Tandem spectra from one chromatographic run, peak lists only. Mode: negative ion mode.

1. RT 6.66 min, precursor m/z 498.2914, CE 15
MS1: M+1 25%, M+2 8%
498.292 100

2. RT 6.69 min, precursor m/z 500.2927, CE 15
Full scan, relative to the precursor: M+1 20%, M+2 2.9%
500.293 50
499.295 100

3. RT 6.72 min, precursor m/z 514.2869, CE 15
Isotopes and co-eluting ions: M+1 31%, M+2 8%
514.288 100
124.007 1

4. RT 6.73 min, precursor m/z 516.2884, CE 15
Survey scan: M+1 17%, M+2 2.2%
516.288 100
124.007 1

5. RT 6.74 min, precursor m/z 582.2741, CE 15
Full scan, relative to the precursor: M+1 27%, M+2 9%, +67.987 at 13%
582.275 5
516.288 8
515.289 27
514.286 100

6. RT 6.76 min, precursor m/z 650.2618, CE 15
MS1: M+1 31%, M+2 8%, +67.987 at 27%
650.264 3
582.276 5
516.293 6
516.280 4
515.290 30
514.286 100
473.326 2

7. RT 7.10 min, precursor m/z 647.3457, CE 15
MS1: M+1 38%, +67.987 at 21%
647.348 52
598.164 22
587.327 32
587.313 26
567.574 53
563.239 22
556.180 49
535.237 25
516.244 30
510.212 27
473.331 39
473.318 20
471.311 100
470.305 23
445.229 58
444.732 32
430.184 19
411.324 26
407.276 29
404.085 23
283.268 29
279.234 27
241.015 20
241.009 24
239.162 19
195.913 34
181.969 24
159.096 31

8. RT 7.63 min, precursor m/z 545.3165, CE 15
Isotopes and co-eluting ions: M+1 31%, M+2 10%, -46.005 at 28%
545.317 100
501.315 3
500.311 19
499.308 55
152.997 1

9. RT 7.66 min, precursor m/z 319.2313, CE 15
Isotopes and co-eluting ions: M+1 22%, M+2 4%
319.232 100
278.160 1
262.144 1
253.161 1
251.164 1
214.842 1
206.154 1
164.143 1
153.995 1
139.114 1
109.065 1
99.925 1
79.957 3

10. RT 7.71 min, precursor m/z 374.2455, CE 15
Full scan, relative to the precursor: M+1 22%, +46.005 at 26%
374.245 36
332.309 18
329.164 20
319.239 23
306.242 21
306.217 100
305.216 100
297.766 29
286.126 39
273.159 18
247.168 29
247.131 18
244.848 32
240.110 24
233.115 23
232.107 43
220.070 19
210.069 18
189.130 24
189.102 27
178.012 17
154.946 22
116.930 31
109.067 39
108.023 17
80.066 33
70.922 17
54.895 16

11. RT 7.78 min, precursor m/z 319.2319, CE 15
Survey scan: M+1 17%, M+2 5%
319.231 100
315.966 1
313.263 1
289.141 1
286.123 1
283.169 1
274.188 1
266.117 1
255.232 1
252.182 1
240.089 1
235.091 1
234.080 1
164.050 1
136.893 1
81.994 1
79.957 6

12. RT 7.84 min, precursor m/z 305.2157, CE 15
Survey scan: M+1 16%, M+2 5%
305.217 100
286.842 1
278.107 1
261.116 1
259.307 1
257.158 1
257.150 1
248.105 1
245.185 1
243.827 1
239.236 1
238.834 1
233.940 1
233.189 1
225.221 1
175.072 1
106.980 1
80.970 1
80.958 1
79.957 7

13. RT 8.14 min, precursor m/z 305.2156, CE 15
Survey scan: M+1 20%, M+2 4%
305.216 100
291.194 4
291.109 1
278.139 1
276.990 1
267.986 1
263.200 1
262.184 1
259.894 1
256.069 1
255.166 1
238.834 1
233.042 1
225.065 1
219.093 1
218.031 1
190.922 1
171.102 1
167.090 1
155.109 1
96.959 1
83.050 1
79.957 3

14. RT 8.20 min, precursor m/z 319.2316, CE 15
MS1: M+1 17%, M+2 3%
319.233 100
305.204 1
258.830 1
254.949 1
251.939 1
230.165 1
213.911 1
204.100 1
175.005 1
169.057 2
145.030 1
116.928 1
96.961 2
79.957 5
78.958 1
71.984 1

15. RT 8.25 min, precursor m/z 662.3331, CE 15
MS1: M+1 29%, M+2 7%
662.332 100
653.543 6
597.297 7
581.747 10
524.278 6
502.281 7
501.382 4
501.283 17
500.278 55
485.323 5
481.229 7
447.362 4
305.217 7
304.232 15
303.233 72
277.952 4
268.058 7
259.245 7
255.232 8
235.041 4
225.115 4
214.051 5
214.046 9
196.037 12
159.101 4
152.995 38
78.958 4
71.012 5

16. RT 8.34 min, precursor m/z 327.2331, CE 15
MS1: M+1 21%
327.231 91
313.252 33
295.825 37
295.245 26
287.836 26
283.247 61
281.239 91
280.234 100
215.178 35
207.138 30
185.005 46
183.012 30
177.167 35
134.175 45
99.926 26

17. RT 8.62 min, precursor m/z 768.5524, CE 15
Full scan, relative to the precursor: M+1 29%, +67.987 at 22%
768.552 100
735.387 4
692.476 4
663.269 4
593.473 4
564.617 6
481.317 5
453.277 4
452.280 9
309.281 7
306.261 4
306.251 12
305.249 63
305.237 8
304.237 68
303.234 78
285.273 6
284.268 47
283.795 4
283.263 57
279.234 10
259.243 7
256.236 6
205.197 9
140.013 7
120.081 8
106.933 7
78.955 4

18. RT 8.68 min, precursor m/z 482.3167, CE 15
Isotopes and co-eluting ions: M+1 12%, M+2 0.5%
482.322 7
482.312 4
447.252 4
258.246 3
257.245 8
257.238 17
256.237 100
255.234 62
243.073 3
226.075 3
225.072 2
224.069 4
171.006 2
152.997 28
137.062 2
78.959 6

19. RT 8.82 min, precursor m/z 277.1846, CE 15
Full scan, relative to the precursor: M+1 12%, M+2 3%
277.185 100
81.953 1
79.957 7

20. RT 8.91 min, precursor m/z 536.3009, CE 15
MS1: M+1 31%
536.296 13
492.356 9
480.310 18
469.290 34
467.295 20
466.289 7
452.281 7
409.303 12
311.293 43
309.281 9
301.219 100
301.207 16
297.282 11
282.251 13
278.144 8
277.181 11
271.258 16
270.253 31
269.806 14
269.249 32
266.153 7
257.227 32
255.232 46
249.183 7
198.195 9
153.130 11
112.983 10
101.024 22

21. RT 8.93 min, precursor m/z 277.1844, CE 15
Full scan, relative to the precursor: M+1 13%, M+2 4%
277.185 100
79.957 6

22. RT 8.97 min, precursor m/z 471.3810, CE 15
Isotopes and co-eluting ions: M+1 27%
468.666 3
458.262 21
458.251 23
457.253 100
449.731 3
444.242 3
443.234 14
435.209 3
429.309 3
428.241 4
427.088 3
416.226 5
410.949 3
397.668 3
387.179 3
371.417 5
346.125 3
346.097 7
327.229 3
319.055 2
270.055 2
267.117 6
225.186 3
211.053 3
206.165 26
205.160 64
190.132 2
99.043 3

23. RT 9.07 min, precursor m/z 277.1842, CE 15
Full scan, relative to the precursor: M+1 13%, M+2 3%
277.184 100
79.957 7

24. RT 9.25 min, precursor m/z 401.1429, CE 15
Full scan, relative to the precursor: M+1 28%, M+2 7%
365.123 52
357.283 32
356.273 55
338.356 100
337.187 45
335.143 25
333.257 28
325.125 23
315.133 66
277.179 52
274.030 26
268.170 34
247.038 26
189.056 25
176.992 43
117.928 46
99.926 46

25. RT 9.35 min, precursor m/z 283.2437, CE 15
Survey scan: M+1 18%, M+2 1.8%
283.244 100
271.780 2
270.098 5
269.089 4
268.086 18
267.080 53
267.001 3
266.747 2
265.020 5
252.053 9
251.188 3
251.052 9
251.045 7
241.097 3
226.041 5
215.178 3
215.136 5
206.142 3
196.064 2
188.162 2
167.799 4
165.128 5
129.068 3
128.065 3
115.056 9
98.878 2

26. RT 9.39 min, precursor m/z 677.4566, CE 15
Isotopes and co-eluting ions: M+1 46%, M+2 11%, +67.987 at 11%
677.456 8
653.305 46
630.587 12
622.046 7
620.400 32
618.366 7
597.741 9
589.388 10
550.683 7
509.344 11
508.341 19
480.309 11
472.270 8
447.139 9
375.233 11
374.112 7
357.091 9
353.140 8
299.166 18
285.272 7
284.274 7
283.335 8
283.265 100
279.235 7
276.101 12
199.134 9
180.045 7
115.922 9

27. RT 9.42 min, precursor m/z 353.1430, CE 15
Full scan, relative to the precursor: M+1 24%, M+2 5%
353.143 100
340.847 4
336.132 4
335.139 6
335.128 6
328.013 3
311.174 4
310.158 10
309.152 31
293.289 5
291.134 4
281.157 3
259.254 3
239.098 4
224.070 4
223.209 6
214.936 3
199.976 5
183.010 4
127.959 3
117.930 4
116.928 63
100.934 26
99.926 13
90.042 5
88.043 7
88.039 10
84.096 5

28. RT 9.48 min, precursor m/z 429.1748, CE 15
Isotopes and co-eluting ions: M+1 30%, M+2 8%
429.176 100
414.188 5
412.167 6
411.163 18
394.160 7
393.161 7
393.151 20
334.092 6
324.078 6
303.075 5
282.048 7
281.047 10
263.039 7
254.102 7
239.038 10
187.923 10
162.918 8
160.900 10
159.891 10
144.907 12
143.895 6
124.007 7
119.993 6
117.929 10
116.929 56
100.933 21
100.925 13
99.926 46

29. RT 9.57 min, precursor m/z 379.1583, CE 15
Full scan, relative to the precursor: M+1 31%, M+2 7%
379.158 71
361.150 16
350.225 12
349.145 16
337.807 20
329.793 11
321.311 10
317.156 41
312.175 27
311.170 38
309.280 8
297.149 36
293.879 44
293.068 34
279.063 10
255.230 8
239.073 22
197.031 9
183.012 18
183.008 12
179.034 18
119.051 11
116.928 100
101.116 9
100.060 8
99.925 9
84.939 9
83.017 11

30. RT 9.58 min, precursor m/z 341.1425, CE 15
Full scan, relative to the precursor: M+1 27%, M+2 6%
341.138 38
314.151 56
309.191 34
299.255 34
297.247 43
277.183 78
274.119 100
253.256 26
252.985 34
213.077 54
184.012 44
164.859 22
117.926 25
112.050 28

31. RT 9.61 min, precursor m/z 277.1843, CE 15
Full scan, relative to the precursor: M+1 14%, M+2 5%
277.184 100
217.124 1
205.111 1
146.083 3
145.827 1
79.957 5

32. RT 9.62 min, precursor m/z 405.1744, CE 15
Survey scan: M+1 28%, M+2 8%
405.175 87
389.172 7
387.265 12
370.155 11
345.174 9
343.178 16
313.255 7
312.083 10
295.060 12
289.919 8
279.246 8
278.028 8
267.064 7
250.203 9
222.875 10
182.039 7
179.051 9
117.927 12
116.928 100
114.954 22
112.932 10
112.051 7
101.934 15
100.933 16
100.926 7
99.927 13
84.940 10
78.958 12

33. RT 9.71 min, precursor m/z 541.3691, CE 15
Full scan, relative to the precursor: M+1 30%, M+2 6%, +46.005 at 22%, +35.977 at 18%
492.565 18
392.806 26
373.064 32
312.265 18
305.248 30
304.244 17
304.233 17
303.835 20
303.233 100
300.261 17
297.207 22
281.246 22
278.133 19
277.183 26
277.122 56
259.242 37
256.234 23
255.239 55
255.231 26
238.051 17
230.204 25
205.162 31
196.944 25
174.066 23
165.977 50
152.995 16
146.080 20
130.034 25

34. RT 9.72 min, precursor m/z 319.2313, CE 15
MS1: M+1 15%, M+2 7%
319.231 100
293.196 1
277.184 1
275.145 1
265.094 1
257.193 1
255.233 7
251.072 1
250.110 1
242.276 1
238.067 2
237.059 2
223.045 3
221.123 1
209.027 2
209.023 1
207.108 1
180.041 1
179.036 1
170.868 1
165.057 1
133.882 1
80.982 1
80.966 1
80.957 1
79.956 2

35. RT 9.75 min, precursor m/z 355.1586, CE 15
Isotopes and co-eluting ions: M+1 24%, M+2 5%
355.159 100
337.146 3
312.170 6
311.169 17
294.161 2
293.158 7
291.141 1
226.225 1
225.222 4
118.927 1
117.928 7
116.928 52
100.933 6
100.925 1
99.926 11
84.938 4

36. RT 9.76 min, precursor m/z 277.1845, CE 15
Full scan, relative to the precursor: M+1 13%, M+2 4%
277.184 100
96.960 2
79.957 6

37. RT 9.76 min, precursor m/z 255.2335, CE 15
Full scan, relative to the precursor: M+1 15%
255.231 100
238.060 12
167.860 16
149.100 10
145.180 27
127.111 13
123.056 15

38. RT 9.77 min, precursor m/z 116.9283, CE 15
116.928 58
100.925 11
99.925 100

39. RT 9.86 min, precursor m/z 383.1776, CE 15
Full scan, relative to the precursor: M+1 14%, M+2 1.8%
340.168 38
319.239 28
319.228 89
289.063 100
280.221 25
276.083 21
272.223 37
269.248 22
255.180 20
241.988 24
184.016 38
181.923 29
160.048 24
144.074 28
129.056 36
117.925 25
112.933 22
99.927 26
67.076 25

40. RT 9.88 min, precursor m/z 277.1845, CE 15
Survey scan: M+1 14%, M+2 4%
277.184 100
96.960 1
81.954 1
79.957 6

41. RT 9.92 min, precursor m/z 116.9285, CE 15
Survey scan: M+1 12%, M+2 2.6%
116.929 28
108.180 9
104.829 10
99.925 100

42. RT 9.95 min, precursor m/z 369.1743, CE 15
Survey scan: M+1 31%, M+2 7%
369.174 100
344.150 7
340.166 12
336.087 16
335.188 16
325.918 7
325.180 8
270.943 43
253.047 8
237.107 13
197.028 13
186.963 9
170.024 8
153.002 9
118.929 21
117.927 9
116.928 25
101.934 16
100.931 8

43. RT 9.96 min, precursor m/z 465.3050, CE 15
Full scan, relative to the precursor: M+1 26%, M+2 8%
465.305 100
96.960 10

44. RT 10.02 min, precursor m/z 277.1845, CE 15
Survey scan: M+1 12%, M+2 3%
277.185 100
79.957 4

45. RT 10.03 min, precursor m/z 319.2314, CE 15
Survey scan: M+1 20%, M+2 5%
319.232 100
298.023 2
290.757 2
277.184 19
253.249 2
232.075 3
231.974 1
223.043 1
221.272 2
214.991 1
209.936 1
209.030 4
205.093 2
196.020 1
187.824 1
183.013 5
170.004 2
115.922 1
105.100 1
103.891 2
80.964 4
79.957 1
73.968 1

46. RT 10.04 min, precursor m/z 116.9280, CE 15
116.928 100
101.925 24
99.924 100
90.803 26
62.707 23

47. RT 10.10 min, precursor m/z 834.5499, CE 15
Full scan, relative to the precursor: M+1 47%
834.545 56
775.533 20
774.537 56
773.657 7
771.534 9
770.531 11
766.540 15
759.536 10
758.536 7
757.518 11
756.519 54
684.466 8
420.266 8
319.192 7
308.234 7
307.228 15
305.251 10
303.232 16
294.223 8
294.216 29
293.212 100
284.271 7
283.264 28
281.249 13
256.239 9
255.233 45
224.072 8
152.994 7

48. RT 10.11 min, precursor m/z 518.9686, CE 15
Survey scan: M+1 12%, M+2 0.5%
518.969 99
481.315 41
475.449 33
473.285 15
472.272 16
450.329 41
425.098 52
409.361 18
376.422 15
319.984 17
318.982 15
318.973 14
283.268 45
281.252 21
279.239 23
268.985 36
256.160 39
219.984 25
218.990 33
201.151 17
168.987 100
152.995 16

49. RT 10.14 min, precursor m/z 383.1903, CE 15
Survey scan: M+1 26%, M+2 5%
383.190 100
365.179 2
340.202 3
339.200 11
322.190 2
321.190 5
253.254 2
127.956 1
118.928 2
117.929 4
116.928 34
100.933 5
100.925 1
99.925 6
84.938 1

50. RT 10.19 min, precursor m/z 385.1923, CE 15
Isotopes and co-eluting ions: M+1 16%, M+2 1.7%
385.196 90
385.187 91
374.154 33
341.205 35
324.074 53
323.188 67
319.231 90
311.716 39
311.166 33
290.290 33
278.189 39
257.023 100
253.087 39
252.872 37
243.030 37
184.172 96
183.012 35
162.080 47
118.927 45
117.930 37
117.926 29
117.003 59
116.928 73
102.930 49
53.998 39

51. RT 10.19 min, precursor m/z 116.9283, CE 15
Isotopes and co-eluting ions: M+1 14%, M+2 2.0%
116.928 74
102.227 11
100.926 11
99.925 100

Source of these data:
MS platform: Waters SYNAPT G2-S
